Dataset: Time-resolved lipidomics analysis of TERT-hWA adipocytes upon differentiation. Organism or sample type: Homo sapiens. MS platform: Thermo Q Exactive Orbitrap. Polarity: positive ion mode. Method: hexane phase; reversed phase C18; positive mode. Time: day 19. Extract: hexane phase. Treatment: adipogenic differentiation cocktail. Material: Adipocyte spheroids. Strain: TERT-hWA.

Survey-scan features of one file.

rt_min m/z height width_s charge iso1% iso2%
33.05 838.7801 1.3e4 11 - - -
33.05 262.9164 1.2e4 33 - - -
33.05 538.1646 9.6e3 41 - - -
33.05 302.8919 9.0e3 14 - - -
33.09 374.8403 7.3e4 30 - - -
33.09 442.8283 6.1e4 22 - - -
33.09 346.8896 6.0e4 33 - - -
33.09 414.8780 5.4e4 25 1 17 -
33.09 634.8188 2.9e4 22 - - -
33.09 606.8670 1.5e4 27 - - -
33.09 488.8209 1.5e4 17 - - -
33.09 582.8040 1.5e4 25 - - -
33.09 516.7733 1.3e4 19 - - -
33.09 390.8144 1.2e4 19 - - -
33.09 360.8516 1.2e4 22 - - -
33.09 624.7958 1.2e4 17 - - -
33.09 674.8540 1.2e4 22 - - -
33.09 348.8869 1.1e4 19 - - -
33.09 650.7909 1.0e4 14 - - -
33.09 458.8023 1.0e4 14 - - -
33.09 504.8425 9.6e3 19 - - -
33.09 314.8475 9.4e3 19 - - -
33.09 318.9384 8.9e3 22 - - -
33.09 760.7691 8.9e3 14 - - -
33.09 317.8865 8.1e3 17 - - -
33.14 278.9017 6.6e4 44 1 13 -
33.14 566.8307 4.4e4 30 - - -
33.14 572.7880 2.3e4 33 - - -
33.14 538.8791 2.1e4 30 - - -
33.14 420.8344 1.9e4 25 - - -
33.14 640.7762 1.8e4 22 - - -
33.14 612.8232 1.5e4 36 - - -
33.14 556.8079 1.5e4 22 - - -
33.14 448.7851 1.1e4 25 - - -
33.14 708.7626 1.1e4 14 - - -
33.14 400.9138 8.2e3 14 - - -
33.18 322.8266 1.9e4 30 - - -
33.18 696.7886 1.2e4 47 - - -
33.18 432.8000 1.2e4 30 - - -
33.18 386.7961 1.2e4 39 - - -
33.18 309.8547 9.3e3 17 - - -
33.18 308.8484 9.2e3 27 - - -
33.18 588.7602 9.2e3 19 - - -
33.18 377.8419 8.5e3 30 - - -
33.23 402.9036 3.5e4 58 1 29 -
33.23 352.8465 3.2e4 47 - - -
33.23 470.8921 2.7e4 33 - - -
33.23 476.8488 2.2e4 47 1 35 -
33.23 408.8608 1.9e4 44 - - -
33.23 578.7448 1.3e4 33 - - -
33.23 436.8547 1.1e4 71 - - -
33.23 384.8328 1.0e4 22 - - -
33.23 472.7955 9.9e3 25 - - -
33.23 546.7546 9.0e3 19 - - -
33.23 404.8489 8.9e3 22 - - -
33.27 634.7582 1.3e4 85 - - -
33.27 280.8990 1.1e4 30 - - -
33.27 702.7455 9.2e3 14 - - -
33.27 376.2343 8.8e3 71 - - -
33.27 290.1607 7.6e3 33 - - -
33.32 270.9718 3.0e4 60 - - -
33.32 334.9157 2.9e4 74 - - -
33.32 330.8637 2.6e4 52 - - -
33.32 307.9548 1.5e4 77 - - -
33.32 368.8661 1.1e4 52 - - -
33.32 606.8059 1.0e4 44 - - -
33.32 364.8625 6.4e3 19 - - -
33.37 381.8997 1.5e4 52 - - -
33.37 251.9408 1.0e4 49 - - -
33.37 394.9738 1.0e4 38 - - -
33.37 584.7002 9.8e3 101 - - -
33.37 414.8174 9.0e3 27 - - -
33.37 373.9694 8.0e3 38 - - -
33.41 482.8044 1.4e4 38 - - -
33.41 341.9786 1.1e4 44 - - -
33.41 310.2027 8.8e3 14 - - -
33.41 322.9342 7.6e3 27 - - -
33.46 300.0250 1.3e4 77 - - -
33.46 496.7703 1.1e4 77 - - -
33.46 538.8192 8.9e3 41 - - -
33.50 258.9302 1.3e4 93 - - -
33.50 420.9012 1.1e4 39 - - -
33.50 464.8750 9.9e3 44 - - -
33.50 283.8675 8.6e3 55 - - -
33.50 313.9114 8.2e3 17 - - -
33.50 274.2384 6.9e3 19 - - -
33.50 284.9390 6.7e3 14 - - -
33.50 388.3433 6.5e3 22 - - -
33.55 400.9302 1.3e4 63 - - -
33.55 351.9869 9.4e3 27 - - -
33.55 532.8620 8.3e3 36 - - -
33.59 326.9864 1.8e4 74 - - -
33.64 266.2122 7.8e3 38 - - -
33.69 354.9368 1.0e4 101 - - -
33.69 371.8658 9.5e3 47 - - -
33.69 257.9332 8.3e3 74 - - -
33.73 341.9052 8.8e3 57 - - -
33.73 472.9219 7.9e3 14 - - -
33.78 403.8328 1.3e4 87 - - -
33.78 690.7710 9.7e3 49 - - -
33.78 432.2396 7.9e3 22 - - -
33.78 280.1915 7.4e3 41 - - -
33.78 348.8368 7.3e3 22 - - -
33.82 436.8788 1.5e4 57 - - -
33.82 348.9332 1.3e4 85 - - -
33.82 376.8212 1.2e4 82 - - -
33.82 384.8327 9.1e3 24 - - -
33.82 370.8187 8.3e3 33 - - -
33.82 296.1865 8.2e3 85 - - -
33.82 515.8507 7.6e3 27 - - -
33.87 396.8697 1.0e4 57 - - -
33.87 353.0002 8.6e3 30 - - -
33.91 480.8525 1.2e4 82 - - -
33.91 463.8907 1.1e4 74 - - -
33.91 341.8620 9.2e3 68 - - -
33.91 384.2964 7.7e3 38 - - -
33.96 570.7693 1.1e4 82 - - -
33.96 328.2341 7.7e3 60 - - -
33.96 391.9201 7.3e3 16 - - -
33.96 271.1158 6.6e3 24 - - -
34.01 565.3549 1.2e4 57 - - -
34.01 268.1920 7.6e3 49 - - -
34.05 404.2658 9.1e3 58 - - -
34.05 436.7588 8.6e3 85 - - -
34.05 500.7268 7.3e3 30 - - -
34.10 337.8907 1.0e4 68 - - -
34.10 484.8950 9.7e3 82 - - -
34.10 267.2324 9.0e3 104 - - -
34.10 436.9303 8.8e3 14 - - -
34.10 394.8316 8.5e3 44 - - -
34.10 313.8708 7.6e3 22 - - -
34.10 340.2604 7.1e3 24 - - -
34.14 348.9203 1.1e4 79 - - -
34.14 554.7968 1.1e4 76 - - -
34.14 578.7439 9.3e3 33 - - -
34.14 525.8652 8.9e3 57 - - -
34.14 331.9746 8.3e3 55 - - -
34.14 274.2383 8.3e3 38 - - -
34.19 316.1760 9.2e3 66 - - -
34.19 453.8910 8.0e3 30 - - -
34.28 644.7734 8.9e3 33 - - -
34.28 696.7884 8.6e3 22 - - -
34.28 265.1443 7.9e3 44 - - -
34.28 562.7577 7.5e3 22 - - -
34.32 254.1759 9.2e3 57 - - -
34.32 265.1809 8.9e3 36 - - -
34.32 546.7522 8.2e3 25 - - -
34.37 457.2787 1.1e4 71 - - -
34.37 433.8203 8.2e3 41 - - -
34.37 317.8864 7.1e3 22 - - -
34.41 369.3118 1.1e4 35 - - -
34.41 379.2521 7.6e3 33 - - -
34.41 490.8104 7.5e3 33 - - -
34.41 447.2842 7.0e3 19 - - -
34.46 485.3594 8.8e3 27 - - -
34.46 268.1918 7.7e3 22 - - -
34.60 295.8837 7.4e3 25 - - -
34.64 346.2596 9.7e3 85 - - -
34.64 453.8010 9.0e3 46 - - -
34.64 428.7788 8.2e3 19 - - -
